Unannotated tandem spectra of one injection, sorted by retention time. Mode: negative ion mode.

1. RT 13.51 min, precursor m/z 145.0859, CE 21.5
m=69.0021;h=0.07
m=69.0063;h=0.14
m=83.0486;h=0.05
m=99.9243;h=0.06
m=100.9322;h=0.41
m=101.0594;h=0.07
m=101.9324;h=0.04
m=115.9194;h=1.00
m=116.9194;h=0.09
m=145.0856;h=0.04

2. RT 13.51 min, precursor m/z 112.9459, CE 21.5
m=68.9943;h=1.00

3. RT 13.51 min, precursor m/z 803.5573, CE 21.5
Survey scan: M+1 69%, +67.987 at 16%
m=68.9736;h=0.16
m=163.0325;h=1.00
m=279.2329;h=0.03
m=743.5439;h=0.12
m=803.5544;h=0.04

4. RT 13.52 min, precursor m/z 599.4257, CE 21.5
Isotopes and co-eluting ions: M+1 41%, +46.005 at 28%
m=65.0864;h=0.02
m=147.0553;h=0.03
m=160.0923;h=0.02
m=163.0326;h=0.21
m=398.0192;h=0.02
m=403.7145;h=0.02
m=476.7885;h=0.02
m=571.4293;h=0.07
m=599.4250;h=1.00

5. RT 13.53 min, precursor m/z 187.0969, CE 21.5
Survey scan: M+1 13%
m=70.8879;h=0.03
m=70.8922;h=0.03
m=125.0959;h=0.46
m=126.0990;h=0.02
m=142.8974;h=0.05
m=143.0701;h=0.02
m=143.8979;h=0.08
m=158.8924;h=0.09
m=159.8929;h=0.13
m=187.0969;h=1.00

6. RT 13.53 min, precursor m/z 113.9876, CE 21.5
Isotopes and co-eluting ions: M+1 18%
m=59.0486;h=0.04
m=68.9943;h=1.00
m=69.9976;h=0.81
m=70.0283;h=0.03
m=97.9297;h=0.19
m=113.9876;h=0.18

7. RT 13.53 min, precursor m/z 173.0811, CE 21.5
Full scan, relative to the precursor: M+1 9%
m=59.0124;h=0.05
m=99.9242;h=0.07
m=111.0802;h=0.54
m=112.0836;h=0.04
m=115.9193;h=0.07
m=116.9272;h=0.11
m=127.1114;h=0.03
m=129.0542;h=0.04
m=129.0908;h=0.05
m=173.0811;h=1.00

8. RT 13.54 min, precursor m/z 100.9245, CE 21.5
m=57.0331;h=0.02
m=83.9294;h=0.02
m=100.9246;h=1.00

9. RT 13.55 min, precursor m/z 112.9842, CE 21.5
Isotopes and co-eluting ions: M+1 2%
m=68.9942;h=1.00
m=112.9843;h=0.11

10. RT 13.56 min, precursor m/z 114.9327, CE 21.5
m=68.9942;h=0.25
m=97.9297;h=0.13
m=99.9243;h=0.66
m=114.9327;h=1.00

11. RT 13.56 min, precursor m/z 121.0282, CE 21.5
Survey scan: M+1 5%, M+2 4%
m=76.8929;h=0.02
m=94.0283;h=0.07
m=121.0282;h=1.00

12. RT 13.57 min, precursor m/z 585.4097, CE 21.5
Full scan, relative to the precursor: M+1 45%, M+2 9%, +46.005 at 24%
m=65.0470;h=0.06
m=72.9304;h=0.01
m=111.9530;h=0.01
m=147.0552;h=0.02
m=162.0240;h=0.02
m=163.0324;h=0.20
m=287.1229;h=0.03
m=340.6946;h=0.01
m=557.4167;h=0.08
m=585.4095;h=1.00

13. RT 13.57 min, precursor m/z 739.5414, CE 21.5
m=112.9843;h=0.14
m=152.9951;h=0.05
m=163.0328;h=0.15
m=241.2172;h=0.25
m=279.2329;h=0.53
m=280.2363;h=0.44
m=287.2862;h=0.52
m=288.2933;h=0.15
m=377.2119;h=0.04
m=739.5367;h=1.00

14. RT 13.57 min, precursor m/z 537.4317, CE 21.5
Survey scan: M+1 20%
m=70.9988;h=0.08
m=82.0776;h=0.02
m=205.1220;h=0.02
m=215.1497;h=0.02
m=275.1966;h=0.02
m=339.9841;h=0.02
m=464.3703;h=0.02
m=480.3613;h=0.12
m=506.7622;h=0.03
m=537.4312;h=1.00

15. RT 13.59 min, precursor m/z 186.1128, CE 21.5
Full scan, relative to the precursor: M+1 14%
m=59.0122;h=0.02
m=125.0959;h=0.54
m=142.0940;h=0.02
m=142.8970;h=0.07
m=158.8920;h=0.16
m=186.1127;h=1.00

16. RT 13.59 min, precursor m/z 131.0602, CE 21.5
m=56.8904;h=0.02
m=85.0646;h=0.08
m=87.0436;h=0.18
m=98.9381;h=0.02
m=99.9246;h=0.10
m=104.0367;h=0.02
m=113.9249;h=0.32
m=131.0605;h=1.00

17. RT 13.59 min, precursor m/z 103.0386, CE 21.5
m=57.0331;h=1.00
m=59.0487;h=0.31
m=100.9246;h=0.23
m=103.0387;h=0.58

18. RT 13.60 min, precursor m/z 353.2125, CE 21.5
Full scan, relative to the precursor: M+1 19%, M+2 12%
m=73.8821;h=0.02
m=76.8746;h=0.02
m=219.0626;h=0.05
m=353.2122;h=1.00

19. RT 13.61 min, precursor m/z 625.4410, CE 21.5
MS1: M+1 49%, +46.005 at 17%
m=126.1174;h=0.01
m=145.8263;h=0.01
m=147.0547;h=0.04
m=162.0249;h=0.01
m=163.0325;h=0.27
m=389.2277;h=0.02
m=412.4339;h=0.02
m=465.1426;h=0.02
m=597.4470;h=0.09
m=625.4408;h=1.00

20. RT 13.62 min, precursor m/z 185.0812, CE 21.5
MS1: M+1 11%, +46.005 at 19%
m=70.0431;h=0.18
m=70.0473;h=0.38
m=89.0850;h=0.06
m=113.0964;h=0.06
m=123.0801;h=0.13
m=125.0959;h=0.20
m=140.8987;h=0.59
m=141.0908;h=0.88
m=156.8938;h=1.00
m=185.0811;h=0.65

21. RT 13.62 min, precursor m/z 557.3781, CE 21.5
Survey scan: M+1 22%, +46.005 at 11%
m=163.0325;h=1.00
m=192.0307;h=0.08
m=205.0434;h=0.32
m=215.0641;h=0.28
m=217.0428;h=0.27
m=259.0549;h=0.65
m=439.8663;h=0.08
m=557.3766;h=0.65

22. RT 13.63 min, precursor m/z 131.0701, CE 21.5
m=71.9973;h=0.06
m=85.0645;h=0.16
m=87.0436;h=0.54
m=99.9242;h=0.35
m=113.9249;h=1.00
m=121.9636;h=0.06
m=131.0702;h=0.33

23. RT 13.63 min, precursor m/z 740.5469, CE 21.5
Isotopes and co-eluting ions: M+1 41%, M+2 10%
m=152.9948;h=0.06
m=241.2170;h=0.21
m=288.2927;h=0.60
m=377.2102;h=0.05
m=451.2475;h=0.03
m=469.2579;h=0.03
m=740.5469;h=1.00

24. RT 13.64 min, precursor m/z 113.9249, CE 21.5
m=59.0487;h=0.02
m=68.9942;h=0.62
m=69.9976;h=0.57
m=97.9299;h=0.12
m=113.9249;h=1.00

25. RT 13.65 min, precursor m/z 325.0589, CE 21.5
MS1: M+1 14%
m=121.8613;h=0.01
m=162.0246;h=0.29
m=163.0326;h=0.15
m=325.0589;h=1.00

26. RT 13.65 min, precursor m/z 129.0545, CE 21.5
m=84.9836;h=0.28
m=85.0280;h=1.00
m=99.9243;h=0.76
m=101.0229;h=0.53
m=112.9425;h=0.23
m=129.0545;h=0.41

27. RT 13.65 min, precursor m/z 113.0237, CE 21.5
m=68.9942;h=1.00

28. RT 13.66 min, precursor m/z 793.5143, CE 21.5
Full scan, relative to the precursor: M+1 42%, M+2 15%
m=70.5044;h=0.03
m=88.1709;h=0.06
m=219.0582;h=0.01
m=793.5145;h=1.00

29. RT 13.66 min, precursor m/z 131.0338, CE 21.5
m=57.0331;h=0.06
m=59.0123;h=0.06
m=85.0281;h=0.05
m=85.0646;h=0.23
m=87.0437;h=0.61
m=98.9376;h=0.06
m=99.9245;h=0.31
m=113.9249;h=1.00
m=131.0341;h=0.23

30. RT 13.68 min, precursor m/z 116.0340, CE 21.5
m=99.9244;h=1.00
m=100.9246;h=0.04

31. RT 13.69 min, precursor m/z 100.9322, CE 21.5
m=99.9243;h=0.30
m=100.8980;h=0.01
m=100.9246;h=0.32
m=100.9322;h=1.00

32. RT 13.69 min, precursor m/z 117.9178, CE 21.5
m=68.9870;h=0.24
m=99.9244;h=1.00
m=100.9244;h=0.16
m=101.9229;h=0.05
m=117.9179;h=0.42

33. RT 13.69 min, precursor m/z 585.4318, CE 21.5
m=65.0433;h=0.06
m=65.0468;h=0.12
m=65.0494;h=0.27
m=147.0553;h=0.13
m=162.0252;h=0.05
m=163.0326;h=1.00
m=287.1225;h=0.09
m=557.4131;h=0.37

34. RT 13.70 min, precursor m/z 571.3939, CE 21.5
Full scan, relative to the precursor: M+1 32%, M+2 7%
m=70.9105;h=0.13
m=147.0561;h=0.02
m=162.0247;h=0.05
m=163.0326;h=0.46
m=245.0744;h=0.21
m=387.9124;h=0.03
m=461.1664;h=0.02
m=543.3977;h=0.07
m=553.3843;h=0.10
m=571.3936;h=1.00

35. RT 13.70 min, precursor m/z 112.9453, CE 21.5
m=68.9943;h=1.00

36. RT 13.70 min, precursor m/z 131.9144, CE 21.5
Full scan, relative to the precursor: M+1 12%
m=99.9244;h=0.08
m=100.9323;h=0.07
m=115.9194;h=1.00

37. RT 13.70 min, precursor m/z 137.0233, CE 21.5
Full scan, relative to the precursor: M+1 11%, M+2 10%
m=77.8709;h=0.06
m=93.0331;h=0.80
m=108.0200;h=0.10
m=137.0235;h=1.00

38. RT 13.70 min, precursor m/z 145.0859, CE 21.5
m=83.0487;h=0.04
m=99.0801;h=0.03
m=99.9243;h=0.07
m=100.9322;h=0.58
m=101.0592;h=0.05
m=101.9325;h=0.07
m=115.9194;h=1.00
m=116.9195;h=0.12
m=116.9274;h=0.05
m=145.0860;h=0.05

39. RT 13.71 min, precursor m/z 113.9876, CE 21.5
m=59.0486;h=0.03
m=68.9943;h=1.00
m=69.9976;h=0.79
m=97.9299;h=0.20
m=113.9875;h=0.16

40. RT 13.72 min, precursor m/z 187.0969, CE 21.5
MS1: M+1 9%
m=99.9243;h=0.02
m=125.0959;h=0.43
m=126.0991;h=0.02
m=142.8974;h=0.06
m=143.0711;h=0.01
m=143.8979;h=0.12
m=158.8921;h=0.13
m=159.8929;h=0.17
m=169.0849;h=0.01
m=187.0969;h=1.00

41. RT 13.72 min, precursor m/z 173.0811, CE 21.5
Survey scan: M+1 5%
m=59.0123;h=0.04
m=99.9243;h=0.08
m=100.9321;h=0.04
m=111.0803;h=0.56
m=115.9193;h=0.10
m=116.9272;h=0.14
m=127.1113;h=0.04
m=129.0544;h=0.04
m=129.0906;h=0.04
m=173.0811;h=1.00

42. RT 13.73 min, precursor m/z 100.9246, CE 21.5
m=99.9244;h=0.33
m=100.9246;h=0.32
m=100.9322;h=1.00
m=101.0228;h=0.01

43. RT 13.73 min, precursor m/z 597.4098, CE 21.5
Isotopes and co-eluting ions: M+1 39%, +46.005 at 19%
m=112.9842;h=0.03
m=115.9195;h=0.07
m=147.0553;h=0.03
m=158.9745;h=0.19
m=162.0243;h=0.07
m=163.0325;h=0.53
m=245.0753;h=0.31
m=569.4126;h=0.13
m=579.3995;h=0.10
m=597.4095;h=1.00

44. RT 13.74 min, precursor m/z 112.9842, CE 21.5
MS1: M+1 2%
m=68.9943;h=1.00
m=112.9842;h=0.10

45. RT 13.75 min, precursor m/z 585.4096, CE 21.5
m=65.0438;h=0.11
m=65.0495;h=0.82
m=147.0553;h=0.10
m=163.0326;h=1.00
m=261.2217;h=0.14
m=287.1221;h=0.09
m=557.4138;h=0.42

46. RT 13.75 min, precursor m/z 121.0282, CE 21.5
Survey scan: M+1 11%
m=55.9815;h=0.03
m=94.0284;h=0.08
m=118.9072;h=0.02
m=121.0282;h=1.00

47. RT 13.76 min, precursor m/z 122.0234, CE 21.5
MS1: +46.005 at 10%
m=53.1490;h=0.03
m=73.4158;h=0.03
m=73.9864;h=0.03
m=90.2115;h=0.04
m=94.0282;h=0.31
m=97.2664;h=0.12
m=105.7308;h=0.04
m=122.0234;h=1.00

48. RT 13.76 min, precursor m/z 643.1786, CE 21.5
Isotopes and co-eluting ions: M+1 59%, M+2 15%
m=52.9917;h=0.04
m=57.9587;h=0.04
m=100.9322;h=0.18
m=115.9194;h=0.50
m=158.9745;h=1.00
m=308.2157;h=0.06
m=538.6679;h=0.05
m=597.4078;h=0.20

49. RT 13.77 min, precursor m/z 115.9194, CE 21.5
m=99.9244;h=0.13
m=115.9194;h=1.00

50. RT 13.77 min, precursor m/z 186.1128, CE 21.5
m=59.0120;h=0.02
m=97.0644;h=0.02
m=125.0959;h=0.63
m=127.1273;h=0.02
m=142.0939;h=0.02
m=142.8970;h=0.08
m=158.8920;h=0.14
m=169.0854;h=0.02
m=186.1127;h=1.00

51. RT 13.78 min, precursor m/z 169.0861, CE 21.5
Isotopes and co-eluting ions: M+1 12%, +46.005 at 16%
m=71.0487;h=0.06
m=97.0646;h=0.06
m=123.0801;h=0.04
m=125.0596;h=0.06
m=125.0959;h=1.00
m=125.1426;h=0.03
m=126.9319;h=0.04
m=169.0862;h=0.43

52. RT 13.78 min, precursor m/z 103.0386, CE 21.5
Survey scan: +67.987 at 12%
m=57.0331;h=1.00
m=59.0486;h=0.25
m=72.9025;h=0.07
m=100.9248;h=0.25
m=103.0387;h=0.36

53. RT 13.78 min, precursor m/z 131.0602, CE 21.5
m=69.0334;h=0.02
m=85.0646;h=0.07
m=87.0437;h=0.24
m=87.8936;h=0.02
m=98.9381;h=0.03
m=99.9245;h=0.11
m=113.9248;h=0.26
m=131.0604;h=1.00

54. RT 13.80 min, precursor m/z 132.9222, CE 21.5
m=100.9321;h=0.08
m=115.9194;h=1.00
m=116.9196;h=0.06
m=132.9222;h=0.19

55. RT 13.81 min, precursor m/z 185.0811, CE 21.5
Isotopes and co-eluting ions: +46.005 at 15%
m=59.0122;h=0.10
m=123.0797;h=0.09
m=125.0958;h=0.36
m=140.8989;h=0.16
m=141.0541;h=0.08
m=141.0908;h=1.00
m=156.8940;h=0.47
m=166.8389;h=0.06
m=167.0705;h=0.08
m=185.0810;h=0.69

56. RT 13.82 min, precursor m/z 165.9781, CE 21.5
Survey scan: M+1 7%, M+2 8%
m=57.9742;h=0.01
m=134.0057;h=0.01
m=165.9781;h=1.00

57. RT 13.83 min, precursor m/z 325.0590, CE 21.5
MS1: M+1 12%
m=70.8885;h=0.06
m=70.8929;h=0.09
m=162.0246;h=0.27
m=163.0325;h=0.17
m=325.0587;h=1.00

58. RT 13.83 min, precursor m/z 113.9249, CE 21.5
m=58.9718;h=0.04
m=68.9942;h=1.00
m=69.9976;h=0.96
m=75.9125;h=0.04
m=97.9298;h=0.11
m=100.1053;h=0.04
m=113.9249;h=0.61

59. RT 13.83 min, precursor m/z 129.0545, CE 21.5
m=64.9528;h=0.09
m=64.9741;h=0.10
m=70.0425;h=0.24
m=70.0466;h=1.00
m=84.9836;h=0.15
m=85.0280;h=0.79
m=101.0230;h=0.26
m=129.0546;h=0.12

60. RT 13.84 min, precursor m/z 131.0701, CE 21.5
m=57.0332;h=0.10
m=70.9070;h=0.58
m=70.9105;h=0.14
m=85.0644;h=0.27
m=87.0437;h=1.00
m=99.9243;h=0.22
m=113.0236;h=0.12
m=113.9251;h=0.41
m=131.0699;h=0.49

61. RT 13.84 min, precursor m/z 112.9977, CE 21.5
m=68.9943;h=1.00

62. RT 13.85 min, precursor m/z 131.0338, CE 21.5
m=79.0468;h=0.09
m=79.9775;h=0.09
m=85.0643;h=0.28
m=87.0436;h=1.00
m=113.9247;h=0.31
m=131.0339;h=0.45

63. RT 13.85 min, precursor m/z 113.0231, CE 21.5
m=68.9943;h=1.00

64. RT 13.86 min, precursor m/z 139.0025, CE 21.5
m=79.9737;h=0.27
m=111.0074;h=0.87
m=139.0027;h=1.00

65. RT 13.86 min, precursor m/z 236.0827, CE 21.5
m=91.9299;h=0.34
m=165.1102;h=0.15
m=176.0246;h=0.78
m=178.0403;h=1.00
m=236.0851;h=0.24

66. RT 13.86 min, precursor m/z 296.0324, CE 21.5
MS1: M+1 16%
m=90.1127;h=0.03
m=143.0931;h=0.03
m=291.8141;h=0.03
m=296.0323;h=1.00

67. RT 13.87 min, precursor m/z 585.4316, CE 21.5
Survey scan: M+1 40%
m=65.0458;h=0.01
m=65.0495;h=0.05
m=261.2224;h=0.01
m=585.4315;h=1.00

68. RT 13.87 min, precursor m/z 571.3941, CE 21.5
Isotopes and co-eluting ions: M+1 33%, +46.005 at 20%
m=147.0556;h=0.04
m=162.0249;h=0.07
m=163.0326;h=0.54
m=245.0754;h=0.27
m=543.3995;h=0.12
m=553.3865;h=0.08
m=571.3927;h=1.00

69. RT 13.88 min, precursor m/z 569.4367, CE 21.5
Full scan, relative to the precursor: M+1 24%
m=224.0916;h=0.02
m=240.8176;h=0.02
m=442.6543;h=0.02
m=443.4944;h=0.02
m=569.4363;h=1.00

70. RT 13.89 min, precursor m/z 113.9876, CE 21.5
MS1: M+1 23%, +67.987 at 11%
m=68.9943;h=1.00
m=69.9977;h=0.83
m=97.8894;h=0.05
m=97.9295;h=0.06
m=113.9872;h=0.14

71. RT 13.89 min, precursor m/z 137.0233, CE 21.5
m=80.9383;h=0.10
m=93.0331;h=0.98
m=137.0233;h=1.00

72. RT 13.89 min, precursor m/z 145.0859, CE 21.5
m=83.0488;h=0.45
m=99.0801;h=0.13
m=99.9237;h=0.04
m=100.9322;h=0.47
m=101.0595;h=0.37
m=101.9318;h=0.08
m=115.9194;h=1.00
m=116.9194;h=0.08
m=145.0857;h=0.27

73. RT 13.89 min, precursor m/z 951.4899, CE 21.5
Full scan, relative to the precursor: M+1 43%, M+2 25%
m=90.9321;h=0.13
m=91.9300;h=0.11
m=102.9322;h=0.04
m=146.9223;h=0.36
m=147.9201;h=0.30
m=149.9358;h=1.00
m=192.9280;h=0.22
m=193.9260;h=0.73
m=203.9217;h=0.03
m=725.3739;h=0.03

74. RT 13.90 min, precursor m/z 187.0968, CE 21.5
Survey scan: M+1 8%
m=59.0125;h=0.02
m=125.0595;h=0.02
m=125.0959;h=0.49
m=126.0996;h=0.03
m=142.8970;h=0.02
m=143.0700;h=0.02
m=143.8966;h=0.02
m=158.8923;h=0.03
m=159.8925;h=0.02
m=187.0969;h=1.00

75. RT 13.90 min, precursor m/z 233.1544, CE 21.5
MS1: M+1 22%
m=83.0485;h=0.02
m=83.9843;h=0.01
m=97.0644;h=0.01
m=159.0648;h=0.02
m=188.9413;h=0.01
m=233.1543;h=1.00

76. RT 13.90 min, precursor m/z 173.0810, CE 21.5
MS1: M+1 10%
m=59.0121;h=0.03
m=65.8999;h=0.02
m=99.9244;h=0.02
m=111.0802;h=0.54
m=115.9195;h=0.02
m=129.0539;h=0.02
m=129.0911;h=0.04
m=135.1468;h=0.02
m=173.0810;h=1.00

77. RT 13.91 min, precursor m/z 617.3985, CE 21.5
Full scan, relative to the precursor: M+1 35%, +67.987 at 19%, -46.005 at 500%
m=60.9606;h=0.16
m=65.9288;h=0.16
m=179.1659;h=0.19
m=227.2457;h=0.20
m=385.0878;h=0.23
m=535.6704;h=0.20
m=571.3935;h=1.00

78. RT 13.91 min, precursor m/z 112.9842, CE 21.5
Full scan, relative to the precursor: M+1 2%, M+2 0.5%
m=68.9943;h=1.00
m=112.9842;h=0.09

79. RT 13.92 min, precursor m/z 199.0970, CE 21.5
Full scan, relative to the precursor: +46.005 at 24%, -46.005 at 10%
m=98.0367;h=0.16
m=110.9418;h=0.18
m=132.9560;h=0.13
m=155.1072;h=0.64
m=156.8941;h=0.20
m=199.0968;h=1.00

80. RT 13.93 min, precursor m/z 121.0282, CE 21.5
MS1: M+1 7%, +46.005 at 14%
m=57.8875;h=0.04
m=66.9291;h=0.03
m=71.1955;h=0.15
m=90.3001;h=0.03
m=94.0285;h=0.07
m=99.2236;h=0.04
m=121.0283;h=1.00

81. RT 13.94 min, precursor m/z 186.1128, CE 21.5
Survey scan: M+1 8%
m=54.0082;h=0.02
m=82.9530;h=0.02
m=125.0958;h=0.58
m=142.8970;h=0.03
m=158.8915;h=0.03
m=186.1127;h=1.00

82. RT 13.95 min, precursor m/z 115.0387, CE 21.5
m=68.9943;h=0.54
m=70.9971;h=0.10
m=71.0124;h=0.12
m=72.0443;h=0.14
m=97.9298;h=0.15
m=98.0232;h=0.15
m=99.9242;h=1.00

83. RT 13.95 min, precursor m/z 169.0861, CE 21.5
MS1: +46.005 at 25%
m=71.0488;h=0.12
m=92.0178;h=0.04
m=125.0600;h=0.10
m=125.0959;h=1.00
m=169.0863;h=0.38

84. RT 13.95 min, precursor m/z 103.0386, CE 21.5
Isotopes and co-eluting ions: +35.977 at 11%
m=57.0331;h=1.00
m=59.0486;h=0.20
m=103.0386;h=0.29

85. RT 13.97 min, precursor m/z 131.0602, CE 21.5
m=51.0593;h=0.02
m=85.0645;h=0.10
m=87.0438;h=0.25
m=112.0845;h=0.03
m=113.0234;h=0.05
m=113.9247;h=0.05
m=124.1257;h=0.04
m=131.0604;h=1.00

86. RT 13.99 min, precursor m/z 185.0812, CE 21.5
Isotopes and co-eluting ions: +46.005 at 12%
m=52.9764;h=0.07
m=97.0647;h=0.08
m=123.0801;h=0.09
m=125.0961;h=0.34
m=140.8988;h=0.19
m=141.0910;h=1.00
m=156.8938;h=0.27
m=185.0813;h=0.60

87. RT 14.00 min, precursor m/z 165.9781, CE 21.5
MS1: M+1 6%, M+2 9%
m=57.9745;h=0.01
m=134.0058;h=0.01
m=165.9781;h=1.00

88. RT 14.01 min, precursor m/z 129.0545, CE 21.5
m=71.9982;h=0.21
m=84.9836;h=0.25
m=85.0280;h=1.00
m=129.0542;h=0.27

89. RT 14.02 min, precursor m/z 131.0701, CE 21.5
m=69.0330;h=0.15
m=70.0446;h=0.95
m=70.0487;h=0.18
m=85.0645;h=0.39
m=87.0435;h=1.00
m=99.9242;h=0.15
m=113.0229;h=0.13
m=113.9246;h=0.32
m=131.0700;h=0.64

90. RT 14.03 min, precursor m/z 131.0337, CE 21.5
m=59.0123;h=0.19
m=85.0643;h=0.31
m=87.0436;h=1.00
m=99.9244;h=0.17
m=113.9250;h=0.63
m=131.0335;h=0.58

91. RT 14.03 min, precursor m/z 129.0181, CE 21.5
m=84.9835;h=0.30
m=85.0280;h=1.00
m=86.9323;h=0.27
m=101.0228;h=0.27
m=129.0180;h=0.82

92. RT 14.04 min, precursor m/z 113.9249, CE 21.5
m=68.9942;h=1.00
m=69.9976;h=0.80
m=94.9763;h=0.05
m=111.0088;h=0.05
m=113.9250;h=0.69

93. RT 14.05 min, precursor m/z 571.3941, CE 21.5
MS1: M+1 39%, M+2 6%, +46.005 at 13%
m=70.9090;h=0.08
m=147.0550;h=0.05
m=162.0246;h=0.07
m=163.0325;h=0.50
m=245.0752;h=0.21
m=543.4003;h=0.09
m=553.3830;h=0.10
m=571.3941;h=1.00

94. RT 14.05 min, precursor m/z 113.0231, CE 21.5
m=68.9361;h=0.05
m=68.9942;h=1.00

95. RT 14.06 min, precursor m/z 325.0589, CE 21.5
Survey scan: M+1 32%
m=129.9631;h=0.04
m=130.0697;h=0.04
m=162.0245;h=0.30
m=163.0324;h=0.15
m=262.0640;h=0.04
m=325.0588;h=1.00

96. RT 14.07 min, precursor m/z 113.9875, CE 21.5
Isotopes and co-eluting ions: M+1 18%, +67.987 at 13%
m=57.0329;h=0.05
m=68.9943;h=0.94
m=69.9976;h=1.00
m=113.9877;h=0.19

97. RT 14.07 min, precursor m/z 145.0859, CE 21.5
m=83.0487;h=0.27
m=99.0801;h=0.14
m=99.9242;h=0.06
m=100.9322;h=0.36
m=101.0592;h=0.22
m=101.9324;h=0.04
m=115.9194;h=1.00
m=116.9196;h=0.11
m=116.9275;h=0.04
m=145.0860;h=0.21

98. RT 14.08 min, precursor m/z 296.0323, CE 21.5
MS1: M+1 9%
m=295.2272;h=0.17
m=296.0322;h=1.00
m=296.0663;h=0.04
m=296.1894;h=0.05
m=296.2298;h=0.20

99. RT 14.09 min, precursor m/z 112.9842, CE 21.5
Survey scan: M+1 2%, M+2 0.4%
m=68.9942;h=1.00
m=112.9842;h=0.11

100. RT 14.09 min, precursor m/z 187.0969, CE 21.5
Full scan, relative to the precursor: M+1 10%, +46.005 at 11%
m=125.0959;h=0.46
m=126.0991;h=0.03
m=143.0700;h=0.02
m=143.8982;h=0.03
m=158.8926;h=0.02
m=159.8926;h=0.03
m=169.0857;h=0.02
m=187.0968;h=1.00

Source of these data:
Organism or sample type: Solanum lycopersicum
Instrument: Thermo Q Exactive Plus Orbitrap
This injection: treatment: control (no waterlogging); extract: isopropanol/chloroform/methanol lipid extraction; method: C30 reversed phase, negative mode; strain: Moneymaker; material: roots; chromatography: Reversed phase; Thermo Accucore C30 (150 x 2.1mm,2.6um)
Title: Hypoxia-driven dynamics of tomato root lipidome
